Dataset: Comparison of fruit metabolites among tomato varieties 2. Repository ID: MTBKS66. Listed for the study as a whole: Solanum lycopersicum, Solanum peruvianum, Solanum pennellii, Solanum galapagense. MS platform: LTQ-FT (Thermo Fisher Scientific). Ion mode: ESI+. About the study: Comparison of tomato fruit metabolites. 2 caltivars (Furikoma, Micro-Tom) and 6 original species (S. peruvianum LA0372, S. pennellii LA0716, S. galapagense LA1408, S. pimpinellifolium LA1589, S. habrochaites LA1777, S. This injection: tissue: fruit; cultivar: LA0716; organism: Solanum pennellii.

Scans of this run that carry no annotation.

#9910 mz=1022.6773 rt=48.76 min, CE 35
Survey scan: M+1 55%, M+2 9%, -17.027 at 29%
Product m/z, Relative
1005.630, 41
995.860, 100
890.282, 76
850.170, 31
775.429, 41
721.344, 47
681.503, 41
678.761, 48
597.208, 18
477.482, 22

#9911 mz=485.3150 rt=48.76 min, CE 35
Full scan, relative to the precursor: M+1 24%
Product m/z, Relative
467.353, 100
397.183, 29
383.205, 26
378.935, 3
313.208, 19
285.155, 17
281.182, 3
210.951, 6
197.003, 19
183.184, 3

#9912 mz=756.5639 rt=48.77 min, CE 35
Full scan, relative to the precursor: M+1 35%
Product m/z, Relative
712.507, 5
678.385, 10
615.535, 100
594.775, 6
541.212, 5
512.659, 16
500.468, 88
496.504, 75
372.215, 16
311.369, 38

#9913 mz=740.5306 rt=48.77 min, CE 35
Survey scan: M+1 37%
Product m/z, Relative
599.403, 100
529.349, 2

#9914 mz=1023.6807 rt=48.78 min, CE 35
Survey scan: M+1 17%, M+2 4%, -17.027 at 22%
Product m/z, Relative
952.626, 16
923.334, 28
906.545, 18
896.396, 17
762.628, 20
699.474, 16
649.879, 100
619.830, 42
583.717, 16
511.389, 17

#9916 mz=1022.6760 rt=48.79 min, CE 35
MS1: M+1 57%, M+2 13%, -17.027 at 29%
Product m/z, Relative
1004.598, 100
880.729, 32
877.055, 91
803.205, 34
752.569, 16
744.323, 94
512.376, 15
506.469, 38

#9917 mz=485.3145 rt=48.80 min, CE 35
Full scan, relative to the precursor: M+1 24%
Product m/z, Relative
467.398, 100
397.196, 50
383.160, 17
378.825, 7
313.272, 19
309.125, 4
285.183, 27
210.993, 4
197.004, 33
183.073, 5

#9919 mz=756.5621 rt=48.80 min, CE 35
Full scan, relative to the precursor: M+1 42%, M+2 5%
Product m/z, Relative
615.447, 100
599.209, 16
587.596, 29
519.201, 15
505.321, 29
499.459, 14
496.265, 49
478.386, 22
431.759, 16
352.217, 15

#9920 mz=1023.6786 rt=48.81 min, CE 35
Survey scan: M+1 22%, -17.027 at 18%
Product m/z, Relative
1005.583, 39
928.900, 100
891.253, 20
879.619, 37
831.634, 81
779.567, 40
738.430, 34
667.224, 29
610.346, 16
592.000, 14

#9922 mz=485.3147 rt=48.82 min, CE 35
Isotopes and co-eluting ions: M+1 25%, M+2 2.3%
Product m/z, Relative
467.417, 100
397.084, 80
383.228, 14
378.774, 12
313.117, 10
285.116, 40
215.071, 7
211.049, 6
196.982, 44
183.152, 8

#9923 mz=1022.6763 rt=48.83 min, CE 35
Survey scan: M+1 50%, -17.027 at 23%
Product m/z, Relative
891.271, 100
890.095, 25
697.001, 31
694.060, 97
691.539, 34
675.624, 20
349.066, 39

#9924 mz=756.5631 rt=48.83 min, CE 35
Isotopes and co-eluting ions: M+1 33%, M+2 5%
Product m/z, Relative
615.426, 83
606.492, 14
574.828, 11
536.332, 17
500.401, 28
499.473, 47
496.414, 100
478.385, 45
409.427, 10
249.111, 12

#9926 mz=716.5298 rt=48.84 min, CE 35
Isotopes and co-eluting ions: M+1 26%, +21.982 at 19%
Product m/z, Relative
575.440, 100

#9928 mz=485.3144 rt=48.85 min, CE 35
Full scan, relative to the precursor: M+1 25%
Product m/z, Relative
467.448, 65
397.130, 100
383.254, 9
378.779, 10
313.250, 6
309.087, 8
285.172, 57
215.180, 4
196.964, 69
183.135, 6

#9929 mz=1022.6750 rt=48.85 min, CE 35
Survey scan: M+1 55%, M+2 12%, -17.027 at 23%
Product m/z, Relative
952.437, 52
929.634, 34
891.016, 36
859.666, 30
850.324, 100
623.192, 60
588.734, 36
522.891, 62
506.555, 22

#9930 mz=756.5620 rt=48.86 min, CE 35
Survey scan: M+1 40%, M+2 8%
Product m/z, Relative
740.695, 11
615.399, 57
614.474, 10
573.437, 15
500.467, 100
499.422, 27
496.980, 9
496.367, 27
491.203, 11
478.229, 18

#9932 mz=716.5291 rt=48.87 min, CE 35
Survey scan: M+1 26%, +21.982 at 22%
Product m/z, Relative
575.410, 100

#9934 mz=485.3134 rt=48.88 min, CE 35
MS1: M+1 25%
Product m/z, Relative
467.413, 31
397.115, 100
378.985, 9
313.234, 4
309.076, 6
285.172, 54
266.969, 3
215.107, 5
197.026, 66
183.102, 7

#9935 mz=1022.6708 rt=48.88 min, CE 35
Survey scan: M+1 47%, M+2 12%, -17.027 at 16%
Product m/z, Relative
897.505, 58
889.655, 13
881.453, 24
850.771, 48
837.439, 52
770.644, 74
761.085, 100
533.694, 23
506.668, 51
424.749, 34

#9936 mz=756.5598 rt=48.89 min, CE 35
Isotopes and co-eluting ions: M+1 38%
Product m/z, Relative
714.555, 17
694.638, 12
669.816, 15
615.902, 19
615.287, 62
500.283, 100
499.427, 17
496.396, 27
478.443, 39
403.161, 14

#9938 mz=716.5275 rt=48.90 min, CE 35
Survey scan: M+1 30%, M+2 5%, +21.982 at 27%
Product m/z, Relative
575.462, 100

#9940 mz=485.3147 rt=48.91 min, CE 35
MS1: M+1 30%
Product m/z, Relative
467.452, 25
397.247, 100
383.362, 2
378.812, 12
313.230, 3
309.139, 6
285.104, 54
215.099, 6
197.075, 64
183.168, 10

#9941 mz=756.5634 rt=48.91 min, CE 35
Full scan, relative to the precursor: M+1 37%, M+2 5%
Product m/z, Relative
738.743, 18
696.602, 17
615.751, 34
615.125, 100
589.099, 9
573.505, 16
500.299, 34
496.374, 69
478.465, 54
362.336, 15

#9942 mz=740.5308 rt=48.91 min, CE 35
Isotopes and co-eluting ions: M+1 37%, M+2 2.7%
Product m/z, Relative
599.373, 100
529.479, 2

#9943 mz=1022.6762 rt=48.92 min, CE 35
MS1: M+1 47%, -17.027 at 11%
Product m/z, Relative
978.638, 100
966.826, 73
890.977, 77
869.799, 11
686.528, 41
569.397, 21

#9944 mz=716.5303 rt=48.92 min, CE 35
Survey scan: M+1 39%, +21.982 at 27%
Product m/z, Relative
575.390, 100

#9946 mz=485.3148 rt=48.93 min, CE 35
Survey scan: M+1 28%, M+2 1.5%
Product m/z, Relative
467.380, 13
397.147, 100
378.994, 7
309.151, 7
291.357, 1
285.184, 54
266.816, 3
215.098, 5
197.002, 67
183.168, 11

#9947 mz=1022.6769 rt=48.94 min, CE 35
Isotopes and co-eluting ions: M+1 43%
Product m/z, Relative
1004.619, 100
995.471, 20
951.841, 23
781.931, 22
779.187, 76
671.266, 72
632.343, 19

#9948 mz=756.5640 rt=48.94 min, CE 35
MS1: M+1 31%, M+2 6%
Product m/z, Relative
615.444, 61
606.414, 15
599.610, 17
586.253, 11
573.346, 23
518.300, 10
500.386, 100
496.425, 86
478.511, 46
311.335, 43

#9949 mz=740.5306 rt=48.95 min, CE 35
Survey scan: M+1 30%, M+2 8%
Product m/z, Relative
599.399, 100
529.451, 3

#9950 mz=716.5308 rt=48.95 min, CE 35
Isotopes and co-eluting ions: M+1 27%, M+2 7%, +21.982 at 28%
Product m/z, Relative
575.415, 100

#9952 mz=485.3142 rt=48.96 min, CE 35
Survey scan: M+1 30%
Product m/z, Relative
467.436, 12
397.115, 100
379.040, 10
309.199, 7
291.344, 3
285.107, 55
266.900, 3
215.052, 6
197.076, 77
183.158, 8

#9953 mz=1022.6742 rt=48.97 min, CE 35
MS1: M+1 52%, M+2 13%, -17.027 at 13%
Product m/z, Relative
1004.174, 30
935.232, 15
853.707, 21
849.624, 21
844.640, 37
764.339, 100
723.437, 28
613.335, 24
578.771, 46
389.303, 30

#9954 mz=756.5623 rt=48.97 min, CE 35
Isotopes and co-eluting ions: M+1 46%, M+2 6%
Product m/z, Relative
738.599, 27
725.309, 28
721.707, 17
615.485, 100
573.583, 21
500.335, 89
496.593, 24
478.373, 44
459.394, 23
418.808, 15

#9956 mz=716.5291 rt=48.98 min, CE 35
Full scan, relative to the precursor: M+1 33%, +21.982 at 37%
Product m/z, Relative
575.442, 100

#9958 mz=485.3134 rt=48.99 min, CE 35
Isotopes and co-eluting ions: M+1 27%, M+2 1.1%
Product m/z, Relative
467.435, 13
397.141, 100
378.854, 11
313.176, 3
309.171, 7
291.327, 3
285.175, 49
215.112, 4
197.066, 67
183.225, 6

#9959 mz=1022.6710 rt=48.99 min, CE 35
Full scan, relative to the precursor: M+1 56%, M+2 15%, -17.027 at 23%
Product m/z, Relative
1005.648, 44
966.545, 53
937.023, 70
859.554, 70
832.289, 39
696.557, 30
685.868, 47
579.580, 100
551.077, 50

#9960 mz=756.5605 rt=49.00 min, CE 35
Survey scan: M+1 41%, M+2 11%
Product m/z, Relative
738.634, 35
615.410, 100
574.712, 18
573.641, 23
568.298, 23
500.282, 99
496.477, 92
478.298, 62
453.373, 15
438.262, 15

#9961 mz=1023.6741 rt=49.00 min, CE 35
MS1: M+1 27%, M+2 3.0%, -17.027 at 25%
Product m/z, Relative
996.024, 14
932.432, 95
890.861, 91
821.269, 62
763.399, 49
720.484, 47
599.693, 100
581.666, 32
390.868, 30

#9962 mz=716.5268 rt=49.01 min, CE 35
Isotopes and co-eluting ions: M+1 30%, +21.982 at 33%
Product m/z, Relative
575.406, 100

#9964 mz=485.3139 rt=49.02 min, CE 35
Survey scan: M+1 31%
Product m/z, Relative
467.333, 10
397.153, 100
379.097, 7
369.099, 4
313.171, 7
309.060, 9
285.220, 45
215.227, 5
197.054, 63
183.077, 9

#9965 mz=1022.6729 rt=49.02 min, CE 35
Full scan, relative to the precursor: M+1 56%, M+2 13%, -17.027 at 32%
Product m/z, Relative
979.560, 29
908.586, 17
890.979, 43
890.086, 100
681.426, 12
671.326, 9
574.507, 29
531.682, 20
478.974, 24
425.494, 6

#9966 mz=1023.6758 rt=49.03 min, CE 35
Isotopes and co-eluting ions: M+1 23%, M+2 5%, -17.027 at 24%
Product m/z, Relative
996.917, 73
961.752, 43
952.904, 35
838.525, 62
779.435, 19
720.131, 100
599.806, 30
596.119, 16
580.436, 40
523.307, 32

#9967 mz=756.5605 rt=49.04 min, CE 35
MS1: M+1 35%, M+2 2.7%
Product m/z, Relative
699.178, 15
627.869, 16
615.506, 100
569.354, 26
544.952, 13
500.487, 94
499.172, 16
496.434, 78
478.178, 58
450.399, 26

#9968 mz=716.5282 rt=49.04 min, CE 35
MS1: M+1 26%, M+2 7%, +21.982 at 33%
Product m/z, Relative
575.406, 100

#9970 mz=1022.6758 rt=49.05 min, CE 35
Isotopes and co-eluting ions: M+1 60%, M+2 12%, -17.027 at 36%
Product m/z, Relative
1004.333, 79
990.937, 82
935.317, 63
889.953, 32
822.901, 32
778.192, 100
755.135, 88
715.057, 44

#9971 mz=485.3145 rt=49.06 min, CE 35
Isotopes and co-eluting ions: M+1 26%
Product m/z, Relative
467.447, 8
397.126, 100
383.002, 8
378.998, 7
369.078, 8
313.151, 15
299.049, 7
285.194, 40
197.004, 44
182.939, 9

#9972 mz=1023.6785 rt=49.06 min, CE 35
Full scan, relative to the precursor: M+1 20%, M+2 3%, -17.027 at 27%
Product m/z, Relative
921.111, 46
909.399, 64
903.478, 22
868.555, 37
806.577, 34
798.136, 26
704.580, 100
703.280, 24
686.966, 13
599.539, 57

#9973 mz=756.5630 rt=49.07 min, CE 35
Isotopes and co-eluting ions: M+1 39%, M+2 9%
Product m/z, Relative
713.396, 8
685.030, 7
617.364, 18
615.483, 37
573.450, 20
518.574, 10
504.789, 13
503.970, 23
500.372, 88
496.321, 100

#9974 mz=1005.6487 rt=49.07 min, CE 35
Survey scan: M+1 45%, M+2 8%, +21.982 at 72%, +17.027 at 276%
Product m/z, Relative
959.172, 100
889.414, 11
876.646, 15
785.680, 17
765.108, 13
749.446, 29
626.403, 18
599.829, 28
491.017, 41

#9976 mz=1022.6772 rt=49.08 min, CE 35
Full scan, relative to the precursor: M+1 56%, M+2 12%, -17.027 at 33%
Product m/z, Relative
934.160, 11
908.764, 38
889.722, 83
812.388, 100
789.913, 21
741.191, 48
726.182, 26
579.339, 40

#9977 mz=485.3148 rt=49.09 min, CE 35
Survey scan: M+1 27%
Product m/z, Relative
467.496, 6
397.195, 100
383.209, 17
378.939, 9
369.139, 11
313.194, 20
299.200, 13
285.138, 52
197.043, 65
183.218, 6

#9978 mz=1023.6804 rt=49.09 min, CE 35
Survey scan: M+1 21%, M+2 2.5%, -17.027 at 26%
Product m/z, Relative
1006.556, 31
996.806, 27
980.815, 31
891.311, 67
776.188, 50
741.667, 10
607.659, 29
582.294, 29
420.689, 100

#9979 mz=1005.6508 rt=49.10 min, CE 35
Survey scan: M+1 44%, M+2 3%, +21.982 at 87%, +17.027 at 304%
Product m/z, Relative
959.294, 36
907.147, 20
787.732, 26
781.785, 44
693.790, 24
599.329, 15
551.274, 50
545.209, 63
517.123, 100
489.755, 60

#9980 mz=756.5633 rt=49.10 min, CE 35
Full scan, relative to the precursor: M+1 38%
Product m/z, Relative
739.290, 27
738.307, 52
615.535, 100
600.411, 7
541.279, 7
500.338, 72
499.192, 10
496.379, 28
444.731, 7
307.080, 10

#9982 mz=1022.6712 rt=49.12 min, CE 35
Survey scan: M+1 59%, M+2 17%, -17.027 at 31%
Product m/z, Relative
891.142, 100
889.705, 63
877.600, 76
789.972, 70
778.969, 81
777.981, 64
750.536, 24
677.525, 68
668.810, 68
557.126, 47

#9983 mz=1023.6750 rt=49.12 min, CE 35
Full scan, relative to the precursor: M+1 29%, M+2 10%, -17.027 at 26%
Product m/z, Relative
965.823, 34
961.858, 100
922.560, 19
830.211, 97
791.289, 64
599.311, 22
551.582, 59
521.391, 71
435.069, 27
346.838, 96

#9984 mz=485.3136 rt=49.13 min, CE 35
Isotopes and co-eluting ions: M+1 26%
Product m/z, Relative
397.092, 100
383.090, 28
369.045, 19
313.130, 36
299.194, 22
285.176, 56
281.073, 8
211.012, 6
197.070, 63
183.042, 7

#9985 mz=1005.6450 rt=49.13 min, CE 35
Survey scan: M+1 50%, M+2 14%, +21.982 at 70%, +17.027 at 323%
Product m/z, Relative
962.492, 100
942.306, 96
753.096, 55
721.474, 67
685.618, 35
593.795, 36
587.247, 35
537.959, 43
531.384, 44
498.603, 44

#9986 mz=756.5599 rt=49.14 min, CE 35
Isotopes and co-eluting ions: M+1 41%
Product m/z, Relative
713.607, 28
616.090, 21
615.410, 96
573.318, 26
511.370, 20
500.387, 100
499.443, 22
496.551, 45
495.936, 21
478.433, 61

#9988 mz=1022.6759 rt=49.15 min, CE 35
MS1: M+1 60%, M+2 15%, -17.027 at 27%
Product m/z, Relative
1005.579, 75
1003.668, 17
929.038, 100
790.002, 75
779.318, 60

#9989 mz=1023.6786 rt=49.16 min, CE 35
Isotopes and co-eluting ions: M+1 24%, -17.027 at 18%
Product m/z, Relative
951.614, 16
949.313, 28
892.398, 48
891.112, 100
693.725, 14
677.133, 32
666.624, 39

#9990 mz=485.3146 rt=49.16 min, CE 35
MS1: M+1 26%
Product m/z, Relative
467.213, 20
397.219, 100
383.190, 53
369.227, 10
313.165, 28
299.111, 24
285.093, 35
210.907, 11
196.975, 34
183.087, 19

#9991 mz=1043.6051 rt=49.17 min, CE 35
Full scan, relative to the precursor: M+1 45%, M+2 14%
Product m/z, Relative
1015.594, 47
915.517, 65
834.280, 72
833.193, 100
817.599, 79
788.399, 79
608.206, 62
598.403, 54
485.331, 40
372.290, 42

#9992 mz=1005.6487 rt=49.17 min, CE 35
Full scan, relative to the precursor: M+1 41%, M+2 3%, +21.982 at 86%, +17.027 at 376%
Product m/z, Relative
961.190, 98
959.570, 89
794.382, 41
776.254, 100
744.391, 23
743.641, 16
741.385, 64
647.535, 25
600.876, 30
435.434, 41

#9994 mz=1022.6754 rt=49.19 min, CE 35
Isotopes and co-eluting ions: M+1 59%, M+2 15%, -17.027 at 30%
Product m/z, Relative
1004.435, 17
889.957, 15
869.940, 77
798.994, 82
796.639, 47
778.003, 100
711.177, 37
677.840, 83

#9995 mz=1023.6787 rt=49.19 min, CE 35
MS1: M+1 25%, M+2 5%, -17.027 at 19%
Product m/z, Relative
953.595, 67
890.276, 40
847.115, 26
802.656, 47
759.685, 15
622.321, 10
602.384, 20
556.350, 6
547.583, 100
407.163, 9

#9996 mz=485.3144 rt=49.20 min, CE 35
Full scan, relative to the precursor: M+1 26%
Product m/z, Relative
467.204, 10
397.144, 100
383.097, 73
369.235, 14
313.234, 62
299.119, 32
295.070, 10
285.054, 35
210.986, 17
197.050, 38

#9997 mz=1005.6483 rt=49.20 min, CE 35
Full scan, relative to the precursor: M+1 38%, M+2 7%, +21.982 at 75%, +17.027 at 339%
Product m/z, Relative
959.498, 38
892.693, 17
857.676, 23
811.823, 30
798.766, 16
745.546, 42
743.463, 100
727.732, 27
688.512, 51
609.487, 76

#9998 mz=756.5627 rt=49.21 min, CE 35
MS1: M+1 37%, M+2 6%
Product m/z, Relative
737.921, 23
623.163, 20
615.296, 97
549.390, 12
500.455, 100
499.309, 24
494.650, 47
487.149, 12
478.323, 16
441.215, 12

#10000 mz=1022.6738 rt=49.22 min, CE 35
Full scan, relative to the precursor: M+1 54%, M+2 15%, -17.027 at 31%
Product m/z, Relative
932.240, 76
889.911, 13
888.500, 100
850.393, 49
825.832, 19
789.930, 38
777.999, 50
775.311, 15
678.028, 27
517.563, 15

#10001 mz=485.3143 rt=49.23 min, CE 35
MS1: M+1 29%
Product m/z, Relative
397.223, 64
383.280, 100
369.260, 7
313.169, 55
299.165, 50
285.227, 23
211.042, 16
197.055, 34
183.078, 11
155.051, 6

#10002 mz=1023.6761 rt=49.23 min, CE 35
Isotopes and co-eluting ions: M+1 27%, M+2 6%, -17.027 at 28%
Product m/z, Relative
953.766, 31
860.006, 100
813.300, 18
797.441, 27
786.083, 41
772.279, 22
624.006, 72
599.464, 31
591.354, 18
451.431, 49

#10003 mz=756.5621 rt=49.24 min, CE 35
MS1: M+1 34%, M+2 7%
Product m/z, Relative
615.811, 34
615.162, 88
588.518, 19
520.193, 35
500.567, 43
499.595, 39
496.435, 64
478.512, 100
440.319, 25
293.162, 19

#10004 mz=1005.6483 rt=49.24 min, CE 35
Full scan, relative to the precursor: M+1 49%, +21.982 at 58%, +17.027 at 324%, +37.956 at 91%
Product m/z, Relative
961.877, 56
961.082, 39
958.851, 40
798.405, 40
670.447, 100
659.885, 29
631.156, 36
595.508, 21
575.835, 53
371.316, 27

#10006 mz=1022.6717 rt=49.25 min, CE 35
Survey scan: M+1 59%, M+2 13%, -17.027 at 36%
Product m/z, Relative
910.649, 39
860.306, 71
812.908, 96
745.657, 53
742.617, 28
725.035, 46
703.530, 60
636.844, 100
629.352, 37
627.773, 31

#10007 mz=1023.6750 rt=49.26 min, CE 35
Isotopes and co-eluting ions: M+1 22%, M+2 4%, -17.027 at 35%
Product m/z, Relative
937.603, 97
935.669, 69
881.296, 86
858.288, 100
544.134, 65

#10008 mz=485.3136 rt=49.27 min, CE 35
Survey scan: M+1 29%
Product m/z, Relative
397.215, 60
383.229, 100
313.154, 48
299.091, 56
295.089, 18
285.243, 27
280.837, 11
211.055, 24
196.965, 30
183.134, 7

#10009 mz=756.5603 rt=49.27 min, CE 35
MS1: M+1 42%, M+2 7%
Product m/z, Relative
615.601, 32
599.729, 10
518.406, 26
500.405, 100
499.365, 20
496.396, 37
495.373, 23
494.212, 7
478.123, 8
217.189, 7

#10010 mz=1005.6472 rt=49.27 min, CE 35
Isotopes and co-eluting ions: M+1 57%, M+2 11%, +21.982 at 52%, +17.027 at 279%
Product m/z, Relative
987.382, 38
929.039, 25
920.775, 39
826.021, 100
754.246, 46
746.548, 26
611.150, 33
595.647, 39
557.283, 32
547.956, 42

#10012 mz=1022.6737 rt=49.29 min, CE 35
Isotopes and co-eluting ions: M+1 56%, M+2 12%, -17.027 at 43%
Product m/z, Relative
986.243, 25
968.047, 10
951.487, 50
889.964, 26
884.498, 18
881.003, 100
778.955, 43

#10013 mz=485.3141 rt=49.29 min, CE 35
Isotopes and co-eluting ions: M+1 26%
Product m/z, Relative
467.316, 6
397.157, 62
383.236, 100
313.192, 46
299.180, 51
295.146, 12
285.122, 26
210.953, 19
196.960, 27
182.951, 10

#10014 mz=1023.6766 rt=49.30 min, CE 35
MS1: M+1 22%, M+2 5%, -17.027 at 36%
Product m/z, Relative
1006.307, 56
978.240, 23
936.783, 73
891.100, 100
889.390, 37
862.079, 48
861.454, 51
427.238, 81

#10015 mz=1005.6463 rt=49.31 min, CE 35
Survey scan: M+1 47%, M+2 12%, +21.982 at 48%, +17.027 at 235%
Product m/z, Relative
961.696, 56
918.790, 44
909.425, 100
779.526, 45
717.296, 68
713.280, 60
675.331, 18
599.927, 55
520.629, 59

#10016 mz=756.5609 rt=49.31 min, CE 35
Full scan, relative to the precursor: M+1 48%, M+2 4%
Product m/z, Relative
615.591, 100
573.383, 31
518.596, 10
505.263, 31
501.501, 13
500.454, 61
499.700, 26
496.281, 79
478.414, 47
347.348, 10

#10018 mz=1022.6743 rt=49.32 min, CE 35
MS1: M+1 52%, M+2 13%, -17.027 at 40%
Product m/z, Relative
995.563, 77
963.000, 100
949.745, 57
890.578, 37
788.433, 40
714.213, 27
645.428, 98
559.142, 25

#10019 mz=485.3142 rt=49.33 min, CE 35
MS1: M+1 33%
Product m/z, Relative
467.265, 8
397.161, 69
383.192, 100
313.117, 40
299.233, 46
295.174, 8
285.044, 11
281.006, 12
210.821, 18
196.985, 27

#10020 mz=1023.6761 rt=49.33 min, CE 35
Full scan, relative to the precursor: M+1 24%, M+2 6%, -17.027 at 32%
Product m/z, Relative
1005.957, 9
1003.258, 48
965.809, 36
910.743, 36
790.908, 42
706.472, 100
688.105, 30
629.648, 28
525.266, 53

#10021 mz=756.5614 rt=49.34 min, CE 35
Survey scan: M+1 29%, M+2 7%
Product m/z, Relative
740.715, 10
738.468, 42
707.292, 16
615.441, 100
573.372, 11
559.338, 15
547.663, 11
500.393, 80
496.234, 34
478.164, 29

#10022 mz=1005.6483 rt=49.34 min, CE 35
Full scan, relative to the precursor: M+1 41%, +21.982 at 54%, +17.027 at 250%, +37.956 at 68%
Product m/z, Relative
959.360, 53
941.670, 100
875.684, 49
856.280, 16
754.527, 26

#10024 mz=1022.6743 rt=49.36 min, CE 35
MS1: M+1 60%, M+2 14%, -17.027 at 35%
Product m/z, Relative
1005.365, 38
959.690, 16
778.908, 25
777.975, 45
710.996, 100
464.870, 17

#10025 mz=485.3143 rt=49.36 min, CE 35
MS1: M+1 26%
Product m/z, Relative
467.247, 13
404.118, 4
397.160, 74
383.188, 100
313.221, 33
299.239, 65
285.101, 16
280.697, 7
211.021, 16
196.975, 33

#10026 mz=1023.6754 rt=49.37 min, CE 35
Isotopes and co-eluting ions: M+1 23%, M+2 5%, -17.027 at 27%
Product m/z, Relative
1004.868, 82
965.972, 82
896.169, 52
851.378, 50
746.550, 55
722.127, 49
654.774, 71
538.895, 36
505.563, 52
480.518, 100

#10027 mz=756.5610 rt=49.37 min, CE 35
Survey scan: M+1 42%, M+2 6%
Product m/z, Relative
658.495, 11
625.635, 12
615.500, 100
573.604, 24
512.071, 31
500.483, 46
499.713, 21
496.227, 57
478.316, 40
252.319, 11

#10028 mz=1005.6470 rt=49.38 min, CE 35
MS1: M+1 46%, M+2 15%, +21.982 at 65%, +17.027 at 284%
Product m/z, Relative
960.937, 12
959.504, 98
916.961, 51
895.795, 21
842.135, 60
821.441, 100
785.784, 57
779.536, 25
756.504, 20
628.424, 57

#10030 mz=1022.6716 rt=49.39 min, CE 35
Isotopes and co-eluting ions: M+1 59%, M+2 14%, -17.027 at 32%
Product m/z, Relative
878.242, 32
746.205, 100
659.429, 65

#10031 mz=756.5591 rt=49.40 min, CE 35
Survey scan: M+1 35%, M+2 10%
Product m/z, Relative
738.529, 12
712.619, 15
615.431, 100
599.626, 29
504.306, 33
500.345, 78
496.385, 91
478.351, 33
387.318, 35
303.068, 12

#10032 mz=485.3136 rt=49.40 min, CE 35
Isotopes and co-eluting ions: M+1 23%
Product m/z, Relative
467.555, 15
397.162, 70
383.108, 100
313.216, 28
299.051, 57
295.084, 16
285.090, 26
281.113, 15
210.993, 36
197.055, 28

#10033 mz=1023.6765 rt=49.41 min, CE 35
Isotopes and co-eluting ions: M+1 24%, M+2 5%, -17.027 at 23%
Product m/z, Relative
994.440, 68
861.370, 27
815.242, 30
751.574, 55
641.451, 67
578.371, 90
575.474, 100

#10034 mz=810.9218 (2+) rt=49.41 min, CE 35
Product m/z, Relative
1165.544, 11
1164.528, 16
793.144, 8
787.867, 9
737.402, 9
736.546, 100
722.599, 13
680.479, 24
679.835, 36
665.791, 9
